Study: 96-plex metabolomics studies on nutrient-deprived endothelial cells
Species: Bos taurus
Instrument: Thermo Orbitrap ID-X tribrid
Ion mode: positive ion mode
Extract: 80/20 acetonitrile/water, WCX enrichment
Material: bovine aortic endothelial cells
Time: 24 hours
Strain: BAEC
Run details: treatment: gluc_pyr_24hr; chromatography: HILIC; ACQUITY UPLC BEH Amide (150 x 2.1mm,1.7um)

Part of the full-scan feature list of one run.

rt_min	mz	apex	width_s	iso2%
11.67	216.231	1.6e5	11	-
11.67	217.226	1.4e5	6	-
11.67	215.204	1.3e5	6	-
11.67	219.169	1.1e5	6	-
11.67	219.246	1.1e5	6	-
11.68	254.237	3.9e5	9	-
11.68	257.253	3.0e5	8	-
11.68	258.262	2.0e5	8	-
11.68	255.243	2.0e5	8	-
11.68	260.265	1.6e5	6	-
11.68	255.225	1.4e5	6	-
11.68	254.219	1.4e5	8	-
11.68	251.243	1.1e5	5	-
11.70	243.265	1.6e5	8	-
11.70	238.234	1.4e5	6	-
11.70	213.237	1.0e6	5	-
11.70	217.274	7.2e5	6	-
11.70	210.239	6.9e5	6	-
11.70	211.233	6.0e5	5	-
11.70	218.277	5.5e5	6	-
11.70	209.233	5.3e5	5	-
11.70	216.268	4.2e5	6	-
11.70	214.264	4.1e5	6	30
11.70	209.224	3.6e5	13	-
11.70	219.283	3.4e5	6	-
11.70	217.237	2.6e5	6	-
11.70	217.283	2.3e5	5	57
11.70	215.270	2.2e5	6	-
11.70	218.251	2.1e5	5	-
11.70	214.258	1.9e5	6	-
11.70	217.235	1.8e5	13	-
11.70	216.277	1.8e5	6	-
11.70	218.289	1.6e5	6	-
11.70	217.210	1.2e5	6	-
11.71	254.248	1.4e5	6	-
11.72	218.242	3.2e5	5	-
12.41	217.261	2.8e5	5	-
12.41	217.237	1.4e5	13	-
12.41	252.804	8.9e5	5	-
12.41	253.307	7.6e5	5	-
12.41	257.253	3.6e5	6	-
12.41	255.237	3.1e5	6	-
12.41	254.218	1.6e5	5	-
12.41	258.247	1.4e5	6	-
12.42	281.282	4.3e5	5	-
12.42	279.280	3.7e5	8	-
12.42	282.288	3.3e5	5	-
12.42	281.250	2.4e5	6	-
12.42	278.281	2.0e5	6	-
12.42	279.238	1.9e5	5	-
12.42	280.296	1.7e5	9	-
12.42	286.303	1.6e5	5	-
12.42	285.296	1.4e5	5	-
12.44	213.170	4.4e5	10	-
12.44	213.193	2.4e5	7	-
12.44	211.119	2.2e5	33	-
12.44	215.144	1.6e5	13	-
12.44	249.302	7.4e5	6	-
12.44	250.299	4.0e5	6	-
12.44	254.812	3.9e5	6	-
12.44	250.308	3.4e5	6	-
12.44	250.305	3.2e5	8	-
12.44	253.810	2.9e5	6	-
12.44	255.240	2.7e5	6	-
12.44	260.272	2.2e5	8	-
12.44	254.231	2.2e5	6	-
12.44	258.265	1.7e5	5	-
12.44	254.779	1.7e5	6	-
12.44	260.269	1.7e5	8	-
12.44	258.324	1.5e5	5	-
12.44	254.234	1.5e5	6	-
12.44	253.808	1.4e5	6	-
12.44	257.237	1.2e5	8	-
12.44	257.250	1.1e5	6	-
12.44	257.780	1.1e5	6	-
12.45	281.291	1.1e6	9	-
12.45	281.293	1.0e6	9	-
12.45	277.269	9.9e5	11	-
12.45	281.300	7.2e5	8	-
12.45	282.297	6.8e5	9	-
12.45	284.310	5.2e5	9	10
12.45	279.282	4.1e5	9	-
12.45	281.279	2.6e5	6	-
12.45	283.315	2.2e5	14	-
12.45	284.321	2.1e5	9	-
12.45	282.285	1.9e5	6	-
12.45	275.818	1.4e5	5	-
12.45	277.278	1.3e5	6	-
12.45	277.773	1.1e5	6	-
12.46	217.261	2.3e5	6	-
12.46	254.311	5.1e5	8	-
12.46	250.258	4.0e5	11	-
12.46	259.330	2.9e5	6	-
12.46	260.336	2.2e5	8	-
12.46	251.267	2.1e5	17	-
12.46	256.275	2.0e5	5	-
12.46	250.261	2.0e5	11	-
12.46	250.264	1.8e5	11	-
12.46	259.270	1.5e5	6	-
12.47	280.288	9.7e5	6	-
12.47	283.276	4.8e5	8	-
12.47	279.220	1.7e5	5	-
12.47	283.300	1.1e5	8	-
12.49	219.242	7.9e5	6	-
12.49	213.126	2.2e5	16	-
12.49	217.210	1.1e5	13	-
12.49	258.805	2.5e5	6	-
12.49	260.783	1.9e5	5	-
12.49	256.276	1.8e5	6	-
12.49	257.282	1.6e5	9	-
12.49	255.786	1.6e5	9	-
12.49	259.250	1.5e5	8	-
12.50	276.700	8.3e5	6	-
12.50	280.317	4.3e5	6	-
12.50	279.719	4.1e5	6	-
12.50	278.716	3.6e5	5	-
12.50	278.208	2.1e5	6	-
12.50	280.307	1.9e5	6	-
12.50	277.770	1.3e5	9	-
12.50	286.274	1.1e5	8	-
12.51	212.116	4.2e5	11	29
12.51	259.265	2.2e5	11	-
12.51	259.768	1.9e5	6	-
12.51	253.269	1.6e5	6	-
12.51	252.270	1.3e5	11	-
12.51	258.243	1.1e5	14	-
12.52	284.319	2.2e5	16	-
12.52	286.292	1.8e5	6	-
12.52	282.312	1.3e5	8	-
12.52	279.322	1.2e5	5	-
12.54	216.141	2.0e5	22	-
12.54	219.744	1.5e5	5	-
12.54	219.272	1.5e5	6	-
12.54	253.771	1.1e6	6	-
12.54	251.270	3.3e5	8	-
12.54	256.779	2.7e5	6	-
12.54	255.787	2.1e5	9	-
12.54	257.285	1.4e5	6	-
12.54	253.268	1.2e5	13	-
12.55	282.298	3.0e5	6	-
12.55	280.299	1.3e5	9	-
12.57	215.212	2.6e5	6	-
12.57	212.236	1.3e5	8	-
12.57	254.248	7.5e5	13	-
12.57	251.296	7.0e5	5	-
12.57	260.254	2.9e5	14	-
12.57	250.284	2.9e5	6	-
12.57	250.791	2.5e5	6	-
12.57	253.312	1.7e5	6	-
12.57	252.296	1.6e5	5	-
12.57	251.290	1.6e5	8	-
12.57	260.820	1.5e5	5	-
12.57	258.284	1.5e5	14	-
12.57	254.826	1.3e5	5	-
12.57	250.267	1.3e5	27	-
12.57	255.754	1.2e5	6	-
12.57	251.203	1.1e5	9	-
12.58	285.283	2.4e5	9	-
12.58	279.293	2.1e5	13	-
12.58	276.278	2.0e5	13	-
12.58	286.786	1.7e5	9	-
12.58	276.280	1.6e5	6	-
12.58	275.287	1.3e5	6	-
12.59	219.205	1.4e5	6	-
12.59	254.762	1.2e6	6	-
12.59	255.768	8.5e5	5	-
12.59	256.774	7.9e5	5	-
12.59	255.285	6.2e5	9	-
12.59	258.805	4.8e5	6	-
12.59	254.282	3.3e5	9	-
12.59	249.289	2.8e5	5	-
12.59	254.279	2.3e5	8	-
12.59	251.797	1.6e5	6	-
12.59	253.290	1.4e5	5	-
12.59	252.272	1.3e5	9	-
12.59	258.302	1.3e5	6	-
12.59	252.798	1.3e5	6	-
12.59	255.770	1.1e5	6	-
12.60	276.293	7.5e5	9	-
12.60	284.776	4.6e5	5	-
12.60	276.274	4.5e5	5	-
12.60	281.306	3.0e5	6	-
12.60	277.280	2.6e5	5	-
12.60	286.281	2.1e5	6	-
12.60	276.283	2.1e5	11	-
12.60	281.327	2.0e5	6	-
12.60	282.310	2.0e5	16	-
12.60	275.289	1.8e5	11	-
12.60	283.789	1.7e5	5	-
12.60	279.300	1.6e5	8	-
12.60	285.783	1.5e5	6	-
12.60	277.284	1.4e5	9	-
12.60	282.779	1.3e5	6	-
12.62	218.230	1.1e5	6	-
12.62	256.775	4.2e5	6	-
12.62	249.769	2.0e5	5	-
12.62	255.233	1.9e5	8	-
12.63	278.798	9.8e5	6	-
12.63	277.295	6.5e5	8	-
12.63	277.290	4.0e5	6	-
